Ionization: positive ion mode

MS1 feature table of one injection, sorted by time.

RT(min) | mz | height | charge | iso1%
13.17 | 124.962 | 9.1e0 | - | -
13.18 | 186.977 | 3.1e1 | - | -
13.18 | 385.291 | 8.1e0 | - | -
13.18 | 113.515 | 7.1e0 | - | -
13.18 | 113.969 | 3.0e1 | - | -
13.18 | 100.013 | 2.2e1 | - | -
13.19 | 241.893 | 2.3e1 | - | -
13.19 | 101.070 | 1.8e1 | - | -
13.20 | 223.996 | 1.9e1 | - | -
13.20 | 138.982 | 1.4e1 | - | -
13.21 | 142.991 | 1.8e1 | - | -
13.22 | 117.958 | 1.4e1 | - | -
13.23 | 417.267 | 9.1e0 | - | -
13.23 | 570.450 | 8.1e0 | - | -
13.25 | 531.395 | 8.6e0 | - | -
13.27 | 241.888 | 2.6e1 | - | -
13.27 | 165.993 | 2.0e1 | - | -
13.27 | 284.916 | 1.6e1 | - | -
13.28 | 154.966 | 1.1e1 | - | -
13.29 | 245.890 | 2.1e1 | - | -
13.29 | 101.074 | 2.0e1 | - | -
13.29 | 223.992 | 1.9e1 | - | -
13.29 | 140.949 | 1.0e1 | - | -
13.30 | 340.360 | 1.1e1 | - | -
13.31 | 108.958 | 7.1e0 | - | -
13.33 | 112.520 | 3.5e1 | - | -
13.34 | 112.969 | 8.1e0 | - | -
13.34 | 184.985 | 5.3e1 | - | -
13.34 | 337.275 | 3.3e1 | - | -
13.34 | 156.990 | 1.2e1 | - | -
13.34 | 183.966 | 1.1e1 | - | -
13.35 | 158.967 | 2.7e1 | - | -
13.35 | 114.016 | 1.0e1 | - | -
13.37 | 340.369 | 1.4e1 | - | -
13.37 | 429.327 | 8.1e0 | - | -
13.38 | 145.958 | 2.3e1 | - | -
13.39 | 243.887 | 4.1e1 | - | -
13.41 | 245.887 | 1.7e1 | - | -
13.41 | 284.909 | 1.5e1 | - | -
13.42 | 468.398 | 1.0e1 | - | -
13.42 | 385.305 | 7.1e0 | - | -
13.44 | 186.979 | 3.1e1 | - | -
13.44 | 284.912 | 1.7e1 | - | -
13.44 | 138.980 | 1.6e1 | - | -
13.45 | 834.646 | 7.1e0 | - | -
13.45 | 128.961 | 1.3e1 | - | -
13.45 | 147.952 | 7.8e0 | - | -
13.46 | 243.890 | 3.5e1 | - | -
13.46 | 165.991 | 2.0e1 | - | -
13.46 | 101.014 | 8.0e0 | - | -
13.46 | 102.132 | 7.4e0 | - | -
13.47 | 158.967 | 2.2e1 | - | -
13.48 | 141.961 | 4.1e1 | - | -
13.48 | 125.971 | 1.1e1 | - | -
13.50 | 112.518 | 3.9e1 | - | -
13.50 | 115.967 | 3.5e1 | - | -
13.50 | 443.340 | 1.6e1 | - | -
13.50 | 509.293 | 1.2e1 | - | -
13.50 | 124.962 | 8.1e0 | - | -
13.51 | 154.963 | 1.2e1 | - | -
13.52 | 243.885 | 3.4e1 | - | -
13.53 | 101.011 | 1.3e1 | - | -
13.55 | 790.607 | 7.1e0 | - | -
13.56 | 186.983 | 3.6e1 | - | -
13.56 | 158.967 | 2.5e1 | - | -
13.56 | 537.199 | 2.0e1 | - | -
13.57 | 270.100 | 3.1e1 | - | -
13.57 | 142.994 | 1.6e1 | - | -
13.57 | 101.069 | 1.4e1 | - | -
13.57 | 966.558 | 7.1e0 | - | -
13.58 | 304.980 | 2.3e1 | - | -
13.59 | 505.259 | 4.8e1 | - | -
13.59 | 302.978 | 3.1e1 | - | -
13.59 | 290.608 | 1.8e1 | - | -
13.59 | 138.982 | 1.2e1 | - | -
13.60 | 241.888 | 2.3e1 | - | -
13.60 | 536.191 | 2.3e1 | - | -
13.62 | 541.193 | 3.1e1 | - | -
13.62 | 448.272 | 2.4e1 | - | -
13.62 | 100.012 | 2.3e1 | - | -
13.63 | 466.267 | 2.8e1 | - | -
13.63 | 113.967 | 2.7e1 | - | -
13.63 | 284.924 | 1.4e1 | - | -
13.64 | 540.205 | 1.8e1 | - | -
13.65 | 578.194 | 1.7e1 | - | -
13.65 | 965.546 | 1.2e1 | - | -
13.65 | 125.968 | 9.1e0 | - | -
13.66 | 377.328 | 9.1e0 | - | -
13.66 | 102.512 | 8.1e0 | - | -
13.66 | 146.982 | 7.8e0 | - | -
13.67 | 537.202 | 1.9e1 | - | -
13.67 | 101.013 | 8.1e0 | - | -
13.67 | 100.956 | 8.8e0 | - | -
13.68 | 304.981 | 1.3e1 | - | -
13.68 | 256.921 | 1.3e1 | - | -
13.68 | 422.382 | 1.1e1 | - | -
13.68 | 113.517 | 7.1e0 | - | -
13.69 | 143.962 | 6.1e1 | - | -
13.69 | 241.885 | 2.4e1 | - | -
13.69 | 137.965 | 1.7e1 | - | -
